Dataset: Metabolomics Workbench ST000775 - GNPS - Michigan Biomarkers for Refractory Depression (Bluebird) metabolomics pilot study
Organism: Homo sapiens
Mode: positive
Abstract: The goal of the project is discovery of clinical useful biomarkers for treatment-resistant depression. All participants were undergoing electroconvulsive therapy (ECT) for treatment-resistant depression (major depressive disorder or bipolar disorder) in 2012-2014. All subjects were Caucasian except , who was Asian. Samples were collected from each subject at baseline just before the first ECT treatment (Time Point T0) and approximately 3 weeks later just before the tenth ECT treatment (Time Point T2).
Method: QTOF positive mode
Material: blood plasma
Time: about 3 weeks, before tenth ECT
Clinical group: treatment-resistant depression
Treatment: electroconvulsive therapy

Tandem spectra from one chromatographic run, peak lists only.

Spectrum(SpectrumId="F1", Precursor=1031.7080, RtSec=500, peakList={654.614: 286, 778.607: 1190, 837.680: 10000, 1014.792: 281, 1031.710: 2050})

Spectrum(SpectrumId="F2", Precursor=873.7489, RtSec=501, peakList={184.074: 1477, 815.698: 10000, 873.745: 1794})

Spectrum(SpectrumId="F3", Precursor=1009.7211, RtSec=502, peakList={184.073: 1268, 815.699: 10000, 1009.724: 2917})

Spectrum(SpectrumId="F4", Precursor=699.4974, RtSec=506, peakList={59.062: 52, 120.964: 67, 253.250: 117, 369.355: 141, 370.355: 412, 426.322: 51, 426.332: 76, 447.238: 103, 468.371: 53, 505.515: 110, 579.506: 284, 579.522: 715, 579.545: 1176, 601.515: 2246, 639.156: 155, 641.447: 93, 699.494: 10000})

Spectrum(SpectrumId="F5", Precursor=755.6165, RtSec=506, peakList={59.062: 3680, 148.127: 523, 184.068: 1457, 282.286: 1625, 362.298: 2045, 369.366: 2685, 370.362: 413, 370.380: 827, 430.362: 446, 431.371: 3124, 482.373: 1416, 496.415: 1915, 635.491: 812, 695.483: 5464, 695.518: 10000, 697.519: 1135, 697.550: 3689, 697.620: 2270, 738.497: 4088, 738.583: 584})

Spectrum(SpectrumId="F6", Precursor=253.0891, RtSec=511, peakList={59.063: 4658, 88.938: 292, 114.952: 285, 116.969: 7939, 134.979: 742, 152.990: 285, 195.037: 10000, 253.092: 922})

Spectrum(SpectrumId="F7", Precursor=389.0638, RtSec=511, peakList={116.968: 2825, 134.978: 411, 152.989: 217, 195.037: 10000, 371.054: 2299, 389.068: 651})

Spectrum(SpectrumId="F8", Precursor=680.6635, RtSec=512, peakList={59.063: 1931, 236.234: 70, 264.268: 147, 369.355: 97, 427.003: 93, 439.205: 148, 495.265: 276, 551.325: 333, 551.358: 82, 586.577: 64, 603.031: 61, 604.602: 506, 607.392: 526, 621.041: 129, 622.610: 137, 663.453: 1455, 663.547: 53, 670.606: 63, 678.485: 108, 680.664: 10000})

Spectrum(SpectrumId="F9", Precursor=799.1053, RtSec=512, peakList={217.018: 6211, 393.042: 202, 411.045: 10000, 587.056: 676, 605.074: 3171, 799.106: 1733})

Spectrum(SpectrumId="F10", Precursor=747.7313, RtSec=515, peakList={184.067: 248, 252.260: 208, 262.251: 627, 264.264: 1206, 280.271: 329, 343.239: 425, 344.240: 284, 369.355: 2278, 370.357: 2179, 430.339: 272, 431.347: 318, 603.489: 215, 612.581: 244, 612.616: 1546, 628.607: 219, 630.615: 10000, 648.608: 1149, 648.633: 2051, 648.681: 322, 687.596: 258, 712.582: 584, 729.589: 236, 730.567: 355, 747.722: 1627})

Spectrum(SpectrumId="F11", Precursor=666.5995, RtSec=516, peakList={293.284: 209, 339.289: 3076, 341.305: 616, 367.320: 2408, 369.352: 897, 629.524: 292, 631.561: 10000, 648.607: 490, 648.650: 311, 649.579: 222})

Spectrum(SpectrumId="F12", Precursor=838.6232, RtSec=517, peakList={184.073: 1157, 217.017: 763, 626.991: 432, 627.022: 649, 644.594: 10000, 654.631: 379, 655.619: 5192, 655.668: 474, 671.626: 512, 697.663: 424, 761.515: 1668, 773.505: 936, 773.546: 686, 778.527: 1136, 778.608: 792, 778.618: 482, 779.557: 1230, 779.614: 8356, 779.672: 379, 780.561: 689, 791.532: 486, 791.552: 972, 820.654: 353, 821.026: 566, 821.576: 354, 821.709: 636})

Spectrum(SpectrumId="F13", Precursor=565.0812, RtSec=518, peakList={116.968: 303, 195.035: 2489, 268.949: 283, 295.001: 213, 311.000: 431, 329.007: 1199, 353.044: 302, 371.054: 10000, 565.084: 1039})

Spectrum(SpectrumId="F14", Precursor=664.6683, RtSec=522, peakList={59.064: 1383, 264.270: 184, 278.284: 759, 279.284: 568, 280.286: 380, 369.353: 915, 370.361: 327, 395.257: 180, 495.262: 454, 496.277: 1176, 551.324: 213, 552.328: 533, 552.366: 533, 606.628: 223, 608.366: 224, 608.394: 531, 626.622: 170, 628.623: 966, 629.526: 959, 629.541: 382, 629.567: 171, 646.554: 288, 646.639: 4521, 647.045: 231, 647.527: 231, 647.556: 548, 658.606: 233, 664.674: 10000})

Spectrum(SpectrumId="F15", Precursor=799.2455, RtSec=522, peakList={217.018: 5483, 393.035: 284, 411.047: 10000, 587.058: 751, 605.075: 2915, 781.081: 555, 799.256: 739})

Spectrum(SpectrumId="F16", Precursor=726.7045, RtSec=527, peakList={59.063: 3089, 88.077: 1016, 135.111: 1259, 264.260: 1056, 357.195: 5932, 358.205: 6145, 369.350: 6539, 370.357: 10000, 371.351: 4798, 371.375: 1252, 453.360: 2766, 453.955: 923, 537.453: 1505, 579.518: 2085, 611.531: 1875, 620.505: 8362, 621.532: 2428, 621.624: 1619, 622.547: 1080, 650.528: 3588, 650.563: 1657, 668.591: 1679, 668.626: 3358, 668.672: 1679, 685.408: 2550, 685.439: 1701, 691.562: 2846, 701.555: 2294})

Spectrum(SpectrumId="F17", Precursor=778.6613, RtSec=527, peakList={100.113: 770, 209.009: 100, 221.048: 380, 237.046: 265, 239.074: 80, 461.295: 119, 473.319: 463, 473.338: 283, 489.306: 65, 491.330: 296, 637.556: 139, 716.561: 79, 718.625: 158, 725.565: 119, 725.590: 76, 725.608: 159, 731.575: 179, 743.620: 2343, 743.809: 100, 760.622: 91, 760.644: 61, 760.738: 61, 760.769: 61, 761.598: 122, 761.636: 91, 761.670: 102, 776.162: 185, 778.666: 10000})

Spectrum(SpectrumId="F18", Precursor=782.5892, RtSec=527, peakList={100.115: 515, 146.978: 420, 184.073: 10000, 395.078: 492, 599.508: 1566, 723.470: 533, 723.505: 1854, 780.054: 1199, 780.084: 415})

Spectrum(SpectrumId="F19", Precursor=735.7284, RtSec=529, peakList={59.060: 570, 124.994: 237, 184.073: 1022, 250.250: 1569, 250.266: 419, 264.268: 1034, 282.275: 935, 370.360: 306, 432.354: 441, 600.593: 1688, 600.625: 584, 610.253: 786, 617.465: 263, 617.483: 593, 617.519: 395, 618.614: 10000, 635.516: 1270, 636.504: 334, 636.541: 3018, 636.627: 5464, 648.640: 270, 717.634: 568, 735.737: 1797})

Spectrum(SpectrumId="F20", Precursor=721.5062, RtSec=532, peakList={59.062: 2326, 147.117: 486, 161.134: 865, 165.173: 618, 184.074: 762, 215.177: 588, 229.197: 486, 293.213: 412, 317.218: 2286, 322.968: 432, 335.219: 2350, 336.221: 441, 369.352: 9517, 370.354: 10000, 451.213: 1667, 451.236: 2190, 580.515: 580, 580.537: 3218, 580.574: 870, 606.543: 1383, 622.640: 600, 645.652: 815, 686.572: 1261, 704.561: 2768, 704.592: 1278})

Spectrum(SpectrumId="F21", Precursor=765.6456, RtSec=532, peakList={59.063: 762, 100.114: 272, 123.120: 185, 184.072: 547, 340.287: 154, 341.292: 617, 369.349: 321, 579.535: 553, 580.536: 6577, 705.515: 666, 706.467: 222, 706.522: 333, 763.259: 462, 765.649: 10000})

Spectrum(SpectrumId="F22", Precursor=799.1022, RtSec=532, peakList={217.017: 5757, 393.035: 401, 411.045: 10000, 587.057: 858, 605.073: 3162, 781.088: 316, 799.102: 1775})

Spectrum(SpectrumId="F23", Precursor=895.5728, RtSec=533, peakList={184.071: 408, 217.015: 546, 333.199: 394, 701.542: 10000, 703.541: 244, 778.628: 342, 835.509: 248, 895.586: 3896})

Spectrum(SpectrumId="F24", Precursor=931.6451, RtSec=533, peakList={59.062: 336, 164.056: 263, 184.072: 1135, 185.074: 454, 195.036: 2511, 195.050: 538, 253.089: 10000, 566.427: 489, 578.515: 494, 602.506: 378, 604.532: 253, 614.476: 637, 616.490: 255, 640.479: 390, 640.513: 520, 651.478: 525, 701.554: 1225, 737.620: 5034, 871.610: 303, 871.643: 303, 872.546: 455, 896.718: 615, 896.745: 462})

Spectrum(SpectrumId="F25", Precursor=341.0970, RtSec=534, peakList={59.061: 280, 152.066: 1256, 161.855: 224, 165.069: 226, 166.077: 170, 166.094: 57, 167.086: 228, 171.052: 748, 222.014: 66, 229.039: 656, 259.065: 2690, 280.969: 369, 283.262: 222, 341.099: 10000})

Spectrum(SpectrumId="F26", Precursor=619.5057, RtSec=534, peakList={195.031: 203, 241.083: 170, 269.155: 119, 297.150: 1180, 299.167: 336, 325.228: 175, 353.207: 388, 353.219: 564, 425.311: 100, 425.407: 375, 456.330: 104, 507.356: 164, 507.383: 710, 515.000: 110, 535.430: 225, 547.400: 114, 563.453: 1337, 601.483: 119, 619.503: 10000})

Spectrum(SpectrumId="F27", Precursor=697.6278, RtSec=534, peakList={59.062: 632, 135.113: 222, 147.114: 289, 161.132: 268, 189.164: 204, 219.207: 292, 243.211: 205, 244.214: 398, 257.232: 237, 273.259: 245, 293.215: 1305, 294.219: 812, 311.216: 1171, 312.228: 983, 369.351: 6138, 370.356: 10000, 417.377: 235, 459.384: 370, 460.424: 317, 580.537: 238, 582.549: 1364, 620.506: 328, 680.564: 2196, 680.602: 567})

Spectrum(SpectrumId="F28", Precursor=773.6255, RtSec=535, peakList={184.074: 1353, 185.077: 53, 329.255: 89, 385.219: 128, 432.351: 108, 432.367: 61, 446.377: 200, 503.166: 88, 580.525: 71, 657.664: 175, 688.600: 77, 711.573: 130, 713.564: 104, 773.629: 10000})

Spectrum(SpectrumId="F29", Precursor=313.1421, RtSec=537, peakList={57.075: 354, 91.056: 7847, 105.030: 961, 119.087: 384, 149.023: 10000, 195.027: 491, 205.088: 3418, 284.108: 593, 295.097: 806, 296.209: 1615})

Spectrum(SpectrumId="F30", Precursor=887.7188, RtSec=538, peakList={116.968: 282, 195.033: 1928, 196.045: 612, 237.083: 10000, 238.085: 2282, 259.208: 450, 429.355: 734, 429.379: 1176, 574.527: 447, 586.465: 361, 589.494: 951, 590.471: 317, 595.449: 546, 596.450: 1367, 599.495: 822, 600.519: 274, 631.484: 1313, 672.621: 677, 673.640: 387, 725.724: 1105, 746.625: 306, 827.623: 322, 828.587: 429, 852.642: 436, 852.717: 6939, 870.699: 330, 870.726: 770, 870.774: 330})

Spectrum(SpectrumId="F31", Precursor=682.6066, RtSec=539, peakList={135.118: 272, 147.118: 405, 161.136: 320, 203.182: 308, 257.232: 288, 293.213: 554, 300.285: 280, 367.331: 1285, 369.343: 484, 383.315: 2539, 385.343: 6230, 409.316: 1377, 409.336: 1694, 437.350: 301, 488.940: 596, 496.274: 401, 497.264: 802, 497.288: 441, 553.330: 888, 577.514: 2358, 577.538: 803, 609.395: 577, 621.516: 359, 664.656: 2517, 665.441: 636, 665.464: 2174, 665.580: 464, 682.606: 10000})

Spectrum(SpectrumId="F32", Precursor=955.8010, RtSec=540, peakList={59.062: 4304, 171.113: 1632, 227.135: 1253, 429.374: 3016, 445.365: 2194, 575.494: 998, 577.500: 4498, 578.518: 8253, 601.508: 1531, 602.517: 3574, 602.552: 2042, 604.533: 2812, 613.504: 1030, 637.465: 2101, 638.492: 2102, 655.513: 4259, 656.482: 1599, 672.644: 1079, 761.571: 10000, 761.598: 2870, 810.560: 1776, 895.639: 2489, 896.659: 1868, 920.747: 1893, 938.706: 1274, 938.754: 2548})

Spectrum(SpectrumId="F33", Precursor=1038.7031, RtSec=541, peakList={116.969: 506, 195.035: 5991, 310.309: 261, 371.055: 7026, 371.096: 599, 389.061: 10000, 429.368: 2153, 445.365: 920, 641.572: 338, 688.648: 233, 844.665: 2023, 844.708: 603, 951.412: 274, 956.748: 275, 978.408: 742, 985.740: 837, 1021.802: 1467, 1021.861: 616, 1038.713: 2659})

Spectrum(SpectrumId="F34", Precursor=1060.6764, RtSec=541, peakList={217.017: 2001, 411.046: 3677, 672.628: 8296, 672.695: 203, 866.657: 10000, 867.094: 288, 1000.614: 248, 1042.688: 253})

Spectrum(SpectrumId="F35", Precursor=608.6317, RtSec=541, peakList={133.084: 62, 268.300: 2192, 286.315: 392, 309.286: 76, 340.345: 154, 340.365: 406, 354.373: 61, 414.263: 154, 590.614: 2603, 591.341: 79, 591.573: 341, 591.609: 79, 606.675: 53, 606.693: 160, 608.630: 10000})

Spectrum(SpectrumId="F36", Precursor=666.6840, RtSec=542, peakList={59.063: 853, 175.147: 138, 195.034: 161, 237.090: 142, 264.253: 113, 266.284: 113, 268.288: 151, 278.289: 347, 279.292: 116, 280.288: 77, 280.302: 77, 298.296: 80, 311.302: 122, 369.354: 2072, 370.383: 222, 371.363: 134, 551.492: 271, 551.518: 244, 608.639: 86, 610.375: 171, 630.616: 174, 630.636: 348, 631.536: 319, 631.556: 174, 631.588: 174, 648.589: 235, 648.658: 1139, 666.687: 10000})

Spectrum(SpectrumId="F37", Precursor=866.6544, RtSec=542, peakList={217.017: 751, 672.623: 10000, 781.550: 268, 806.601: 223, 807.637: 295, 808.554: 238, 808.608: 281})

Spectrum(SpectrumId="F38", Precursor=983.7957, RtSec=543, peakList={289.291: 213, 307.295: 258, 417.372: 310, 427.355: 255, 429.371: 571, 443.959: 307, 445.366: 9448, 463.383: 210, 485.412: 272, 503.419: 1561, 789.611: 231, 907.744: 232, 923.499: 224, 983.794: 10000})

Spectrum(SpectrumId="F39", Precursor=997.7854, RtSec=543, peakList={59.062: 167, 165.092: 82, 417.363: 112, 429.372: 2913, 430.382: 433, 445.368: 1497, 446.380: 84, 488.427: 132, 503.419: 229, 504.435: 151, 803.662: 85, 921.736: 113, 937.580: 91, 939.744: 72, 997.796: 10000})

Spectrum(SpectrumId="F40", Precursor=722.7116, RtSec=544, peakList={59.063: 1272, 266.286: 80, 278.282: 81, 319.229: 116, 337.234: 167, 368.395: 60, 369.354: 873, 370.353: 152, 371.365: 125, 397.287: 69, 425.374: 52, 607.563: 305, 617.619: 55, 635.619: 74, 635.655: 402, 646.643: 346, 687.580: 123, 704.687: 113, 705.469: 184, 705.498: 269, 705.588: 62, 720.428: 109, 722.713: 10000})

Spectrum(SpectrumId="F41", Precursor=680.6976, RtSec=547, peakList={59.063: 414, 161.133: 321, 243.214: 244, 247.247: 230, 287.276: 317, 354.217: 310, 365.314: 323, 367.335: 1044, 369.349: 9033, 439.210: 534, 441.283: 350, 495.269: 1711, 551.330: 2612, 591.404: 246, 607.386: 2952, 620.512: 2554, 621.060: 225, 621.501: 340, 635.664: 293, 638.518: 467, 638.543: 263, 645.557: 1940, 647.462: 1031, 662.597: 273, 662.653: 273, 663.451: 10000, 663.556: 385, 680.703: 2432})

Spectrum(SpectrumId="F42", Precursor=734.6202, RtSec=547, peakList={59.064: 184, 184.073: 1216, 356.978: 519, 435.351: 859, 437.363: 457, 439.370: 221, 461.364: 988, 461.389: 227, 463.377: 809, 489.386: 280, 519.448: 361, 547.482: 445, 575.476: 442, 575.501: 2546, 575.539: 253, 601.512: 622, 609.254: 313, 617.628: 367, 627.270: 211, 634.653: 312, 635.657: 2878, 647.466: 161, 674.645: 274, 699.560: 223, 717.578: 255, 717.607: 283, 732.317: 229, 734.617: 10000})

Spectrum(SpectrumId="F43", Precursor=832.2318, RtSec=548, peakList={149.049: 101, 184.069: 120, 184.079: 204, 207.027: 63, 221.081: 426, 281.048: 797, 295.108: 237, 341.018: 209, 341.031: 122, 355.068: 2378, 369.125: 95, 400.987: 154, 415.040: 213, 429.089: 647, 489.067: 73, 503.110: 328, 520.469: 100, 577.133: 159, 599.482: 216, 600.523: 81, 627.539: 55, 638.591: 83, 649.522: 182, 773.506: 138, 773.533: 61, 829.557: 95, 829.596: 127, 832.237: 10000})

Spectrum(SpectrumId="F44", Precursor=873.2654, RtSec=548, peakList={59.064: 682, 116.974: 328, 184.071: 964, 195.037: 3257, 563.454: 216, 575.513: 327, 599.463: 148, 600.519: 74, 601.502: 223, 615.523: 150, 661.613: 234, 815.685: 87, 855.713: 443, 856.714: 266, 873.264: 10000})

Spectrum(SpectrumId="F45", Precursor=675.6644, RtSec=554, peakList={360.352: 5117, 640.625: 10000, 658.633: 361, 675.663: 1322})

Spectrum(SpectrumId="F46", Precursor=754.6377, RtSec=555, peakList={59.066: 287, 88.077: 328, 360.356: 785, 381.321: 432, 399.330: 291, 425.344: 240, 453.355: 186, 455.359: 1205, 481.361: 601, 481.389: 383, 523.463: 300, 551.493: 342, 551.519: 328, 577.493: 210, 577.528: 567, 621.523: 566, 640.621: 1813, 640.643: 464, 649.664: 312, 667.678: 226, 672.631: 408, 695.517: 276, 696.633: 615, 719.593: 3250, 737.486: 190, 737.553: 672, 737.674: 569, 754.637: 10000})

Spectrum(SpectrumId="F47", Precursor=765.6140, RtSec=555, peakList={343.256: 227, 580.534: 1079, 666.678: 223, 680.612: 10000, 683.635: 297, 703.605: 1487})

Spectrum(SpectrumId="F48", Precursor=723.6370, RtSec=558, peakList={59.063: 1466, 151.151: 55, 230.213: 90, 338.234: 55, 369.339: 69, 369.355: 521, 370.352: 1109, 371.350: 86, 371.368: 186, 372.362: 86, 381.317: 130, 498.454: 99, 551.322: 104, 608.571: 165, 618.654: 148, 636.636: 150, 636.658: 75, 663.434: 458, 663.648: 115, 664.648: 494, 688.569: 195, 706.491: 59, 706.512: 118, 723.637: 10000})

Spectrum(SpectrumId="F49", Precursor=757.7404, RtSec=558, peakList={55.057: 124, 83.087: 297, 100.113: 4543, 337.243: 895, 338.245: 673, 355.254: 157, 356.254: 133, 398.304: 93, 696.586: 238, 697.585: 2673, 755.307: 112, 757.741: 10000})

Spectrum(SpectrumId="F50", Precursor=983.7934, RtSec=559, peakList={59.063: 293, 59.072: 195, 195.035: 791, 325.139: 306, 340.301: 156, 370.360: 245, 399.376: 169, 429.372: 6367, 429.405: 132, 431.377: 132, 445.365: 1962, 445.392: 179, 446.376: 358, 487.381: 421, 487.403: 281, 487.421: 281, 488.385: 1499, 503.432: 285, 641.623: 645, 680.636: 332, 789.604: 2366, 789.638: 408, 790.216: 357, 920.595: 129, 923.556: 386, 923.725: 386, 983.799: 10000})

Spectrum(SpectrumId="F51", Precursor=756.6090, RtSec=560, peakList={100.113: 102, 184.072: 97, 337.242: 2369, 355.251: 369, 360.351: 102, 397.298: 257, 416.305: 115, 694.362: 79, 696.585: 3765, 756.605: 10000})
